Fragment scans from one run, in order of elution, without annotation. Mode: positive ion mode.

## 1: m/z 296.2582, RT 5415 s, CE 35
279.3443	100
278.7374	51
170.0288	9
243.1762	9
210.2527	2
152.0506	2
109.0334	1
177.0402	1
233.1771	1
151.0518	1

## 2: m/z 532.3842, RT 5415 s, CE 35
515.1874	100
403.1722	7
321.1804	2
277.3058	1
177.1471	1
408.8010	1

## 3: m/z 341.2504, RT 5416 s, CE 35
323.2477	100
305.3284	5
296.2376	5
135.0217	3
169.0114	2
143.0381	2
209.2201	2
173.0843	2
197.0323	2
295.1779	2

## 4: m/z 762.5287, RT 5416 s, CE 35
744.8098	100
745.4574	63
677.4214	42
494.3915	40
332.2888	39
704.6303	35
475.1239	33
519.1859	32
469.4145	28
756.6301	27

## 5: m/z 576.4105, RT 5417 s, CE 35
559.3887	100
558.6672	17
447.1578	9
277.1986	5
515.3002	2
321.0182	2
303.1852	2
471.3162	2
359.1306	1
265.1976	1

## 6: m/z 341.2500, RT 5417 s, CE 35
323.2389	100
296.3008	6
209.0386	5
305.3008	4
183.0656	3
295.1765	2
142.9572	2
173.0575	2
247.2381	2
313.2920	1

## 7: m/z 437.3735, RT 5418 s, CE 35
420.4121	100
403.4148	67
421.3577	51
385.3720	18
419.3445	16
402.4801	14
386.3293	10
404.3100	3
367.8160	1
277.2475	1

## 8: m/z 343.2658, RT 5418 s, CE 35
325.1472	100
307.2110	5
137.0866	4
297.2883	4
175.0869	4
123.0294	4
255.1445	3
326.1045	2
301.2716	2
249.0582	2

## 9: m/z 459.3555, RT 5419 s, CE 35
441.2361	100
269.2031	44
423.4494	41
329.2919	38
311.1442	34
249.3112	31
396.3443	30
197.1181	30
385.4268	27
290.3098	26

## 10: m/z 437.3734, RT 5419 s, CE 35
420.3401	100
403.3276	74
421.3346	52
385.3804	18
419.4740	17
402.4840	14
386.4204	10
368.2716	8
404.3771	3
384.3128	2

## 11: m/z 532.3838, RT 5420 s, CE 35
516.2088	100
515.4551	11
403.2124	4
404.2236	3
459.4494	3
475.4584	1

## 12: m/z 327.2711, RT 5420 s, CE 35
310.1572	100
250.1824	6
292.2710	4
128.9794	4
214.0569	4
143.0988	4
311.1849	4
300.3330	3
228.2333	3
154.8964	3

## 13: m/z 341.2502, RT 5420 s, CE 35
323.2592	100
305.2939	5
173.0353	3
247.1600	3
135.0096	3
169.0382	3
209.0316	3
296.2063	2
187.0708	2
295.2127	2

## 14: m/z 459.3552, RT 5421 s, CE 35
441.3744	100
385.2403	51
442.4601	49
197.1771	45
329.0920	35
255.1442	34
269.1752	32
413.4839	29
449.6872	28
401.4432	26

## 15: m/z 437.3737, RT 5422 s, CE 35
420.4113	100
403.4012	72
421.3867	52
385.2006	17
386.4073	14
419.4937	12
402.3429	8
368.4562	6
309.3191	2
404.3139	2

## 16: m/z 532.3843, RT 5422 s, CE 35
516.1785	100
515.4142	12
404.1176	6
403.0568	3
475.4448	2
473.4727	2
278.2269	2
277.1160	1
321.8696	1
459.3883	1

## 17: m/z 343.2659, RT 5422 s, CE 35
325.3199	100
307.2709	10
255.1511	7
301.2708	4
324.2781	4
123.1133	3
249.1082	3
109.0085	2
185.1568	2
211.0511	2

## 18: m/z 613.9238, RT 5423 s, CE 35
595.4495	100
525.1575	43
596.4698	31
353.3124	28
367.4033	21
424.8521	19
237.1550	19
503.2584	19
439.3650	19
495.4433	19

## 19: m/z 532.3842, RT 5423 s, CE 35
516.1873	100
515.4653	12
404.2791	5
403.2559	2
322.0596	2
475.3183	2
277.1894	1
321.0775	1
473.4567	1
487.1514	1

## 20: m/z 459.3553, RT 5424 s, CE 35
371.2051	100
441.2642	91
369.1436	61
397.7896	48
403.4661	46
269.2033	45
385.2393	35
183.0094	34
431.2144	33
289.9720	31

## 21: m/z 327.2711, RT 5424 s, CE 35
311.1316	100
252.9204	30
255.1315	19
250.9227	15
297.3018	11
183.1557	10
293.2181	8
283.0560	7
137.0031	6
174.9650	5

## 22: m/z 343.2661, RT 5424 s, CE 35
325.1355	100
123.0713	5
301.3500	4
307.3031	4
247.1631	3
255.1239	3
108.9819	3
249.2523	2
189.1367	2
326.0377	1

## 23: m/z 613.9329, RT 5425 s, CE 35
596.3973	100
595.1315	79
513.5391	71
399.2327	71
553.4189	67
409.3915	53
483.3935	51
552.4647	51
425.3533	50
541.6618	49

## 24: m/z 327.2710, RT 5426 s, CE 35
311.2769	100
252.9531	18
250.9403	13
183.0490	10
255.1369	8
283.1739	7
293.2738	6
297.2578	6
197.0613	5
215.2103	5

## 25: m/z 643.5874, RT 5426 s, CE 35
625.4109	100
569.2891	58
279.1583	43
295.2139	39
280.0932	37
554.9603	33
467.3256	30
311.1714	28
626.3115	28
583.4184	26

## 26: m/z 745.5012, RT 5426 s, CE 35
727.3074	100
573.4545	61
534.7832	56
687.5345	54
616.4450	50
571.7974	47
367.3929	46
486.6909	45
713.3421	43
562.5750	36

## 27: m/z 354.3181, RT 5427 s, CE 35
313.1685	100
336.3124	67
331.0213	40
295.1819	7
337.2425	3
280.2873	1
129.0277	1
277.8644	1
185.2095	1
313.8758	1

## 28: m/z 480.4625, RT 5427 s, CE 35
462.3825	100
463.2697	58
445.7387	29
444.8124	28
267.0830	26
460.9611	20
431.1482	19
171.2151	19
449.3969	18
346.9514	18

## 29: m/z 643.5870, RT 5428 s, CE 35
625.5309	100
607.6737	73
267.1921	55
515.4576	46
511.3918	46
509.1691	45
555.2309	45
539.2183	42
231.2141	39
295.0287	36

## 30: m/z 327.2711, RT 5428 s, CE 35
311.2585	100
252.9187	20
250.9440	17
297.1881	8
293.2333	7
255.2117	7
229.1205	6
182.9968	6
177.0284	5
283.1674	4

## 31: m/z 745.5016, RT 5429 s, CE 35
727.3047	100
671.2484	50
685.1978	45
455.4178	24
503.5937	20
629.6221	19
709.4952	18
571.5463	17
699.6398	17
467.4759	16

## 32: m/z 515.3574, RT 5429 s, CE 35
403.2308	100
321.0997	48
277.2244	42
315.1183	26
497.4644	20
471.2286	17
441.1520	11
423.2995	11
385.1282	11
177.1597	11

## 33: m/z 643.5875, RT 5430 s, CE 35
625.2440	100
555.5386	49
583.4739	33
375.2944	30
380.2380	23
615.2154	23
456.5518	22
347.3371	22
572.6534	22
391.2072	22

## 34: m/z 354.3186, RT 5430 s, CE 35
313.1280	100
336.2218	59
331.0249	31
295.2458	6
326.7272	3
318.2093	2
337.2333	2

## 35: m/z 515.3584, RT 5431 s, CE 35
403.2714	100
321.0873	34
277.2841	33
497.2339	21
315.1341	14
296.8374	13
441.2360	12
353.2183	10
427.3921	10
473.8256	9

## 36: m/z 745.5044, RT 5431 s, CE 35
727.5666	100
671.8238	53
363.3059	48
587.1644	44
615.2915	31
328.8927	30
687.6103	29
613.1386	28
665.0436	27
616.4642	27

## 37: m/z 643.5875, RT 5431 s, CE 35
626.2597	100
627.0648	89
597.1136	67
437.4758	61
608.6641	60
556.2499	58
595.2088	47
282.9774	43
530.0367	42
363.3574	37

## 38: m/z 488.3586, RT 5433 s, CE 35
471.2103	100
359.2685	4
277.2485	2
321.1501	2
411.0426	1
417.2905	1
442.0306	1
439.3658	1

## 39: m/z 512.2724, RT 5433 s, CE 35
494.3423	100
424.2244	63
325.9528	39
495.2762	37
283.9445	32
449.1377	32
463.3019	31
308.2411	31
417.4393	27
476.9568	26

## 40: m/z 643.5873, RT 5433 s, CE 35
626.2554	100
609.0479	50
284.1414	35
626.9860	31
333.3722	25
542.3707	22
501.2233	20
570.4821	18
421.9474	18
431.2726	18

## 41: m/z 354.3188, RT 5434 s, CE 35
313.1272	100
336.2846	62
330.9826	37
295.1728	5
337.1156	2
326.1545	2
308.0338	2

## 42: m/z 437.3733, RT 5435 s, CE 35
419.3808	100
402.3436	85
420.3861	57
384.3795	19
385.3709	12
367.3807	6
403.3772	2
308.3859	2
349.3864	2
401.1587	1

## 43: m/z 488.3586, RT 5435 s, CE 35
471.1976	100
359.2900	5
453.1935	1
292.1319	1

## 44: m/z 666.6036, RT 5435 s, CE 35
648.3845	100
649.3156	36
609.5443	22
484.5575	16
448.1259	14
621.1555	12
491.1777	12
305.3727	11
578.3969	11
606.4109	10

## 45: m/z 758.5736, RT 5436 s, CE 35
517.3033	100
424.1318	63
271.0630	60
730.5005	59
484.6789	55
722.5395	52
458.1048	46
471.3568	45
327.3059	44
499.5845	42

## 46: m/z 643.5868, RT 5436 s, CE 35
626.1556	100
595.2118	87
627.3300	73
325.0342	53
464.8579	44
609.1735	30
628.1447	30
355.0922	29
533.0836	26
610.3277	25

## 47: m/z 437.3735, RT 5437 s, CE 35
419.3861	100
402.3170	86
420.3510	51
384.4529	23
385.4292	11
367.2982	5
403.3904	4
276.2715	3
349.1967	3
377.1850	3

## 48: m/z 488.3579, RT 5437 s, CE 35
471.1770	100
359.0844	6

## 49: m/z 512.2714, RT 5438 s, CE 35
494.1555	100
454.2782	96
452.5242	95
496.0311	63
495.2289	62
423.2571	55
449.0695	50
368.2161	45
249.1951	43
481.3169	42

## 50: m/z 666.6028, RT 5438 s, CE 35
648.4582	100
610.2975	55
421.1609	34
649.3798	30
631.4468	30
311.3036	29
536.4182	25
571.6664	24
336.4112	21
476.4929	21

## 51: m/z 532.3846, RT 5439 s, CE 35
515.2989	100
403.2343	6
321.1362	3
496.7237	1

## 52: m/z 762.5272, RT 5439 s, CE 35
744.3439	100
702.4047	58
727.3049	48
743.3012	30
720.0305	26
630.5999	23
539.3642	21
708.5674	17
675.2385	17
704.7481	17

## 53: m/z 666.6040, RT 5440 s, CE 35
648.5274	100
630.6835	48
649.3664	30
609.1366	30
421.9765	28
621.3647	25
606.3940	20
620.0593	19
277.8428	19
508.3402	19

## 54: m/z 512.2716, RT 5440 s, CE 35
423.3528	100
463.2097	89
445.4634	66
495.2734	65
481.1467	64
493.3718	63
452.3071	60
351.0812	58
494.1437	57
414.1895	57

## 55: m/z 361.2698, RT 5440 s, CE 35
298.2315	100
343.3050	35
211.2231	10
280.2951	8
325.2645	5
346.0594	5
342.4166	4
315.0154	4
233.1996	4
317.1839	4

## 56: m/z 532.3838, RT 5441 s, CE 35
515.1608	100
403.2132	7
321.0806	3
496.3551	1

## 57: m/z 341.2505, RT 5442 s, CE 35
323.2683	100
299.3483	5
305.1880	5
247.2279	4
209.0882	4
295.1816	4
135.0430	4
173.1257	3
143.1001	2
182.9857	2

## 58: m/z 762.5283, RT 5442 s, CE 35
743.9913	100
404.3342	83
508.4519	80
398.1778	63
669.9092	62
700.5237	51
641.5946	51
716.5745	50
420.2110	47
661.5276	47

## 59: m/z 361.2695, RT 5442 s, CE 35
298.2396	100
343.1528	52
280.2477	23
303.0510	22
220.9745	14
121.1642	11
315.2382	8
136.8772	7
258.1994	7
138.9611	6

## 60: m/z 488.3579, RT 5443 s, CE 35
472.3520	100
471.7288	55
401.4329	6
359.1530	4
360.1323	3
269.2695	2
341.3633	1
366.1440	1
431.3855	1
277.8284	1

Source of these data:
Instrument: LTQ-FT (Thermo Fisher Scientific)
Run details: a blank or control run
Study: LC-MS analysis of parsley
